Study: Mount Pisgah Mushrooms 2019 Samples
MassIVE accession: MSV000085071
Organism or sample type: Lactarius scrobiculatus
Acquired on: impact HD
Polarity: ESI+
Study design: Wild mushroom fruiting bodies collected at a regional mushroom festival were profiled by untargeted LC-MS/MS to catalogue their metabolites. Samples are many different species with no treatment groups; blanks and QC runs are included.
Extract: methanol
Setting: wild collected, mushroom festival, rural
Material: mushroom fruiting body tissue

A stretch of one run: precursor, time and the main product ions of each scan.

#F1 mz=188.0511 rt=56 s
m/z 91.025;20  115.028;35  116.033;6  117.033;14  118.039;100  119.041;7  127.029;3  128.024;2  142.041;25  143.049;71  144.056;26  145.061;4  146.037;35  147.040;3  155.038;4  170.039;11

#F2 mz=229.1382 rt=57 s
m/z 69.035;3  70.033;21  72.049;22  86.067;64  87.071;3  116.045;100  117.042;2  141.046;2  142.053;3  143.052;3  156.063;2  167.061;3

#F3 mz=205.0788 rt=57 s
m/z 91.025;7  115.028;15  116.030;2  117.033;10  118.039;95  119.043;5  130.040;14  132.056;27  142.041;21  143.049;41  144.057;40  145.060;3  146.037;100  147.040;7  155.038;3  159.069;15  160.054;3  170.039;17  188.051;15

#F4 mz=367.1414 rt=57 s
m/z 118.039;6  130.041;9  132.057;8  143.048;3  144.057;14  145.061;2  146.037;42  147.039;4  156.059;12  159.070;6  168.060;6  170.040;5  172.039;5  183.073;8  188.051;100  189.054;11  202.064;3  205.078;10  210.072;2  218.048;4  229.081;13  230.067;2  258.098;6  267.155;12  276.106;5  303.120;4  332.101;9  349.133;3

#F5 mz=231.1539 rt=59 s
m/z 69.038;6  70.033;21  72.049;33  74.027;3  84.016;3  86.067;100  87.070;4  110.980;2  114.026;3  116.044;83  117.049;5  118.062;7  121.016;2  130.041;2  131.060;2  132.077;4  133.061;2  142.057;3  184.997;3

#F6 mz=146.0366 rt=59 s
m/z 84.012;3  89.011;5  90.016;7  91.025;100  92.029;6  92.955;2  103.025;2  103.980;2  105.978;2  115.028;22  116.029;14  117.031;76  118.039;80  119.043;6  123.990;3  127.030;6  128.023;3  129.033;4  142.041;7  143.049;42  144.056;31  146.038;2

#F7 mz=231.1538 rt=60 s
m/z 69.037;9  70.034;21  71.037;4  72.049;25  84.014;7  86.067;100  87.070;8  105.042;5  112.966;3  115.025;3  116.044;97  117.047;10  129.044;4  130.038;3  139.022;3  142.053;3  143.006;4  159.058;4  165.015;3  177.021;3  191.041;3  201.069;4

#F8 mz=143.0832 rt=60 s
m/z 71.018;12  77.009;4  85.033;9  90.018;13  91.025;44  92.027;4  103.026;5  107.058;7  113.004;9  115.028;100  116.024;23  117.032;43  118.020;11  118.039;20  126.983;6  127.029;6  128.026;10  130.037;5  140.026;6

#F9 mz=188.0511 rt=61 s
m/z 91.025;23  115.028;41  116.032;8  117.033;17  118.039;100  119.042;7  127.028;2  128.026;3  142.041;25  143.049;74  144.056;27  145.060;3  146.037;32  147.039;2  155.038;5  170.040;8

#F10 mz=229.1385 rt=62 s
m/z 70.033;21  71.036;2  72.048;2  84.015;6  86.066;51  116.044;100  117.048;4  127.006;4  136.964;3  144.066;2  154.025;2  207.005;2

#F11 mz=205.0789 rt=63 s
m/z 91.024;6  115.028;18  116.031;4  117.032;14  118.039;100  119.043;7  130.041;15  132.056;28  133.059;2  142.042;23  143.049;39  144.057;30  145.060;2  146.037;87  147.039;6  155.038;4  159.070;13  170.039;15  188.051;11  189.053;2

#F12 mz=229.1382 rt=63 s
m/z 69.037;2  70.033;20  84.930;5  84.998;3  86.067;52  92.973;2  116.044;100  117.046;7  132.068;3  154.980;2  167.042;3  170.082;2  185.053;2  188.993;2

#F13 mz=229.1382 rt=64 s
m/z 69.037;3  70.033;26  83.018;2  84.014;4  86.067;49  116.044;100  117.049;2  122.983;2  135.061;2  140.997;3  148.990;2  155.036;3  161.000;3  173.023;3  227.119;2

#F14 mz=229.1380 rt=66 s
m/z 69.038;5  70.033;42  84.053;3  84.930;6  86.067;58  103.027;4  116.044;100  127.008;5  129.045;4  136.967;2  142.056;3  145.078;4  155.035;2  156.057;3  167.001;3  172.989;3  181.072;2  182.076;2  196.089;4  197.091;3  212.101;6

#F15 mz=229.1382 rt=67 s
m/z 69.036;5  70.033;33  71.036;4  85.045;2  86.067;35  115.028;3  116.044;100  117.047;5  130.978;2  142.055;4  154.064;3  154.979;3  159.095;2  161.051;3  165.049;2  173.077;3  185.058;3  196.089;20  212.963;2

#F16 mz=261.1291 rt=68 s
m/z 84.014;100  85.017;9  86.032;8  86.067;51  87.070;7  102.026;5  114.029;8  116.035;5  117.043;7  130.026;29  132.056;22  132.079;15  134.074;8  142.027;20  143.053;7  144.057;34  148.991;7  152.085;13  156.045;7  159.070;37  162.048;5  169.073;6  170.042;12  177.071;6  198.093;29  203.056;5  244.097;9  245.071;5

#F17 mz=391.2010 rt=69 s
m/z 70.034;3  86.067;4  102.030;3  116.044;6  126.028;4  130.042;3  150.069;7  159.056;4  164.085;16  170.029;3  170.099;3  184.076;4  198.096;6  205.009;3  212.108;14  229.139;4  230.121;100  231.129;8  242.086;4  243.117;6  248.133;6  307.152;26  309.168;20  337.171;4  355.176;25  356.179;4  357.189;5  373.189;6

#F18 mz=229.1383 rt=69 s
m/z 69.039;4  70.033;36  79.023;7  84.931;4  86.067;44  87.067;3  105.041;3  108.056;4  116.044;100  117.048;14  133.074;3  134.072;3  136.052;3  136.969;8  142.058;5  154.064;3  154.979;3  167.039;3  196.089;43  229.139;3

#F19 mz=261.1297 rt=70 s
m/z 84.015;100  86.033;6  86.067;76  87.073;5  102.027;8  115.027;4  117.045;16  128.025;4  130.024;16  132.054;11  132.077;20  133.033;5  134.072;25  142.026;28  143.057;5  144.056;20  152.085;15  154.034;4  154.056;7  156.040;7  157.077;4  159.071;20  169.063;24  170.039;13  170.095;10  198.094;27  202.124;6  244.102;8

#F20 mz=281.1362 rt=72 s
m/z 84.014;20  105.042;2  115.029;8  117.044;31  118.047;3  130.024;3  134.072;100  135.075;7  157.079;2  159.096;3  171.096;3  183.099;2  200.088;2  245.102;5  246.097;5

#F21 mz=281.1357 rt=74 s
m/z 84.014;22  91.025;5  95.057;9  105.041;4  115.028;11  116.032;3  117.044;37  118.048;4  129.045;4  130.022;3  131.063;3  133.078;4  134.072;100  135.075;5  137.109;3  142.053;4  144.070;4  155.061;5  156.066;5  157.077;4  159.096;6  171.096;5  183.098;6  185.078;5  203.088;4  227.095;4  245.103;5  246.101;3

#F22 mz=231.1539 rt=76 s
m/z 69.041;3  70.033;25  71.039;5  72.049;100  86.066;35  87.070;8  116.044;69  117.048;3  127.006;4  132.076;10  136.964;5  141.045;7  142.054;3  154.979;4  161.073;3  184.092;3  185.075;3  191.011;4  213.069;3

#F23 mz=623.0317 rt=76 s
m/z 331.944;8  351.952;6  393.961;17  395.960;5  413.971;10  415.965;11  455.983;14  457.978;4  475.989;13  477.984;27  540.003;75  541.006;9  558.014;25  623.031;100

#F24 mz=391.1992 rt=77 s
m/z 70.032;14  86.067;12  98.067;7  102.027;9  116.044;16  116.961;6  128.082;12  129.080;8  143.013;6  164.084;12  181.041;7  189.026;9  194.101;12  196.061;6  207.035;9  212.108;34  217.111;6  229.136;18  230.122;100  231.127;19  242.088;7  248.135;12  307.154;56  309.164;13  344.182;9  355.175;32  357.193;7  373.190;9

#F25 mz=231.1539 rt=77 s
m/z 70.034;18  71.037;2  72.049;100  73.052;3  86.067;24  116.045;31  117.049;2  130.042;2  132.077;8  136.971;2  143.063;3  154.980;3  155.063;2  157.078;4  183.075;2

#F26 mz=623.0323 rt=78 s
m/z 289.929;6  331.944;10  351.951;6  393.963;15  413.971;12  415.965;11  455.981;13  457.976;5  475.989;20  477.984;31  540.003;80  541.007;10  558.013;28  623.031;100

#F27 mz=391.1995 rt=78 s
m/z 86.066;7  98.947;3  116.043;9  128.082;6  129.079;9  138.031;4  150.940;3  153.004;3  164.085;16  166.100;4  181.037;4  194.100;4  212.110;16  229.139;4  230.083;3  230.122;100  231.122;7  233.019;5  242.087;5  243.119;4  248.134;9  258.061;3  307.153;18  308.155;5  337.161;4  355.173;19  356.182;8  373.185;3

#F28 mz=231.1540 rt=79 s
m/z 70.033;20  72.049;100  73.053;8  86.067;20  93.027;4  105.040;4  116.044;31  117.042;4  125.045;4  128.036;4  129.044;5  132.077;18  141.046;4  142.053;8  143.064;8  146.081;4  147.060;4  154.055;3  154.978;4  155.062;5  156.072;5  157.080;8  159.058;4  160.052;4  160.996;4  170.052;3  170.088;7  173.111;6

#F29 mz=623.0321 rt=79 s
m/z 289.929;4  331.943;7  351.952;5  353.950;4  393.964;15  413.970;10  415.965;10  455.983;12  457.979;4  475.989;13  477.985;30  540.004;83  541.007;8  558.015;26  559.018;4  623.032;100

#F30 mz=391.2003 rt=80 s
m/z 86.064;5  96.016;6  114.027;4  116.044;9  129.077;7  153.042;5  164.086;15  165.092;4  169.053;4  170.060;5  171.099;6  184.080;5  194.100;7  199.052;4  212.111;27  213.112;6  214.128;5  230.121;100  231.123;7  242.078;5  263.078;4  307.153;39  309.168;4  337.168;7  355.176;24  356.175;6  357.200;4  373.183;6

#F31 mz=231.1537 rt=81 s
m/z 69.039;5  70.033;19  72.050;100  73.051;7  86.066;25  116.045;31  132.077;14  136.905;6  141.045;14  154.057;8  155.063;9  156.071;8  158.046;5  158.979;5  169.081;14  172.992;5  175.089;10  203.084;6  203.121;8

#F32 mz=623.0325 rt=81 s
m/z 289.930;4  331.944;10  349.954;4  351.951;5  393.964;19  413.969;11  415.965;11  455.983;13  457.976;5  475.988;16  477.985;28  478.985;4  540.004;78  541.005;9  558.015;26  623.032;100

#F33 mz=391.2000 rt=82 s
m/z 70.031;4  85.001;4  116.044;16  117.048;5  128.083;7  129.080;4  130.025;4  150.069;4  164.088;8  184.074;5  194.100;4  210.095;6  212.111;21  213.114;6  216.105;10  226.137;4  229.138;11  230.121;100  231.126;9  248.132;7  258.119;4  307.153;30  308.159;6  309.169;8  337.166;10  339.178;7  355.179;32  373.187;9

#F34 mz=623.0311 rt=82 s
m/z 125.966;4  269.923;4  289.929;6  290.915;4  331.944;11  333.940;4  351.950;8  353.947;4  373.958;4  393.962;17  413.972;12  415.965;11  455.984;14  457.981;6  475.988;20  477.985;29  478.985;4  540.004;82  541.007;7  558.014;25  623.032;100

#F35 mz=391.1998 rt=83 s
m/z 72.049;5  116.047;6  120.054;6  128.045;4  140.083;7  150.068;19  164.086;13  168.083;5  182.096;6  184.073;8  198.097;8  212.107;12  216.107;29  229.139;9  230.123;100  231.123;13  242.088;6  307.151;38  308.155;9  309.169;22  310.174;6  337.165;4  339.182;7  355.177;27  356.178;4  357.136;4  357.192;8  373.187;6

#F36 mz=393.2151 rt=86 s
m/z 110.041;6  116.042;6  120.056;8  126.069;6  150.068;29  151.073;6  164.085;24  168.080;6  182.097;7  194.101;8  198.092;25  210.095;18  212.111;16  216.105;48  229.139;8  230.123;100  231.126;15  231.154;10  248.133;8  258.125;7  307.154;22  308.155;6  309.168;47  310.171;10  339.180;7  355.178;22  357.195;12  373.188;13

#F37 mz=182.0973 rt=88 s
m/z 90.018;4  91.025;100  92.028;6  103.026;15  104.033;7  105.041;12  107.023;45  108.029;36  115.027;31  116.033;11  117.031;52  119.059;16  120.056;6  121.039;7  123.055;5  128.038;7  131.024;42  132.032;88  132.056;80  133.062;10  134.036;16  147.058;21  148.053;8  149.061;56  150.064;11  155.037;5  164.085;80  165.088;11

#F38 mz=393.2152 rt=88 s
m/z 116.046;12  138.030;6  144.042;5  150.070;23  156.079;5  164.085;14  180.081;6  182.097;9  198.093;13  210.098;5  212.109;24  213.115;6  216.106;33  229.139;5  230.122;100  231.122;10  231.149;4  242.089;9  258.113;5  307.155;25  308.162;5  309.169;43  310.174;12  339.180;11  355.179;10  357.193;17  373.183;7  375.197;5

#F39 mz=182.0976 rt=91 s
m/z 91.025;100  92.029;9  103.027;11  104.034;10  105.043;13  106.038;5  107.022;40  108.030;44  115.028;38  116.033;10  117.032;63  118.037;6  119.058;13  120.056;7  121.039;10  128.039;9  130.040;5  131.025;51  132.032;65  132.056;69  133.035;9  133.062;8  134.038;11  147.058;24  149.062;38  150.067;4  164.085;84  165.088;11

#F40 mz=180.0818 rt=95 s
m/z 77.010;4  80.019;3  84.051;3  91.025;22  92.028;3  93.041;4  95.021;3  103.027;47  104.029;6  107.022;3  108.031;2  117.035;2  120.055;100  121.040;5  121.059;8  131.025;5  131.979;2  132.032;3  132.059;6  176.962;4

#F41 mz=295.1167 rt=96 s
m/z 81.041;8  84.014;16  91.025;5  103.026;7  107.023;6  118.041;5  119.023;7  119.052;7  120.055;100  121.056;9  131.025;6  136.052;24  146.036;8  147.042;7  149.038;8  159.097;5  166.064;8  170.077;10  186.072;6  187.074;5  188.050;7  189.056;17  212.089;8  230.102;18  231.106;5  232.081;9  248.116;6  293.171;7

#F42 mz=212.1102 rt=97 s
m/z 84.928;9  91.025;14  92.033;5  107.021;23  117.043;11  118.038;5  119.023;7  121.039;36  123.019;11  130.042;10  131.048;25  135.058;12  137.037;17  138.044;28  138.106;5  146.049;6  147.022;63  147.045;63  148.025;5  148.051;16  149.036;8  149.073;9  162.047;100  162.067;44  163.051;21  164.050;13  179.073;20  194.098;86

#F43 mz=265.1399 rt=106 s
m/z 84.051;6  91.025;3  103.026;11  104.082;3  105.041;3  107.056;3  110.045;4  117.039;5  120.055;100  121.059;13  130.050;3  130.978;4  134.044;4  142.053;5  143.063;4  146.034;4  147.038;3  147.096;3  161.080;4  164.016;3  178.074;3  183.080;3

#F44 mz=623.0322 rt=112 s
m/z 269.923;4  287.935;4  289.931;5  291.927;4  331.943;9  351.952;8  353.947;5  393.964;19  413.970;10  415.965;13  455.982;16  457.977;4  475.988;18  477.986;31  540.004;82  541.007;11  558.014;29  559.016;4  623.032;100

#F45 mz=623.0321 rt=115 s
m/z 269.921;4  287.934;5  289.930;8  290.914;4  291.926;4  329.947;5  331.944;11  351.952;8  353.947;4  373.955;4  393.964;21  395.959;5  413.969;11  415.966;12  455.981;17  457.977;6  475.989;18  477.984;37  540.004;89  541.005;9  558.016;28  559.017;4  623.032;100

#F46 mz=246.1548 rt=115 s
m/z 69.041;4  84.052;4  84.999;100  86.004;4  86.067;40  87.005;3  88.995;3  116.026;4  129.048;4  134.073;3  144.079;5  153.045;4  156.081;6  185.076;4  187.078;17  201.070;3  216.086;3  246.154;12

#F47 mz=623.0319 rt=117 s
m/z 269.924;4  287.935;5  289.930;5  291.926;4  331.944;9  351.950;8  393.962;16  395.957;4  413.971;12  415.966;10  455.981;17  457.981;4  475.989;19  477.986;30  540.004;80  541.007;8  558.013;26  623.031;100

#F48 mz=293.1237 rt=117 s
m/z 84.014;6  93.041;9  135.094;6  148.987;6  171.057;21  172.062;7  175.095;7  183.062;6  203.099;8  213.075;6  232.107;6  232.178;15  237.145;6  248.153;13  249.093;6  291.121;18  291.192;51  293.123;100

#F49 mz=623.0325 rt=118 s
m/z 289.931;5  331.943;8  351.950;6  373.956;4  393.963;13  413.971;11  415.967;11  455.982;12  457.978;6  475.989;18  477.986;26  540.004;77  541.006;6  558.013;25  623.032;100

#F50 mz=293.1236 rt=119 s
m/z 109.073;5  112.035;5  131.061;5  135.092;5  148.988;5  157.081;7  171.055;23  173.077;6  173.113;5  175.090;5  203.102;22  229.070;9  231.096;15  231.165;8  232.098;8  232.177;21  234.094;8  248.150;18  258.033;5  291.118;17  291.194;86  293.124;100

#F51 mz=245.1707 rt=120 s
m/z 70.033;4  84.999;100  86.002;6  86.068;43  128.036;10  129.046;6  130.976;3  132.078;4  141.047;13  142.053;6  143.059;13  144.076;9  145.043;3  153.048;7  154.058;7  154.980;5  156.069;8  167.063;4  169.078;7  173.038;4  181.079;3  182.052;5  183.061;4  183.101;4  187.071;9  215.090;8  217.107;4  227.052;5
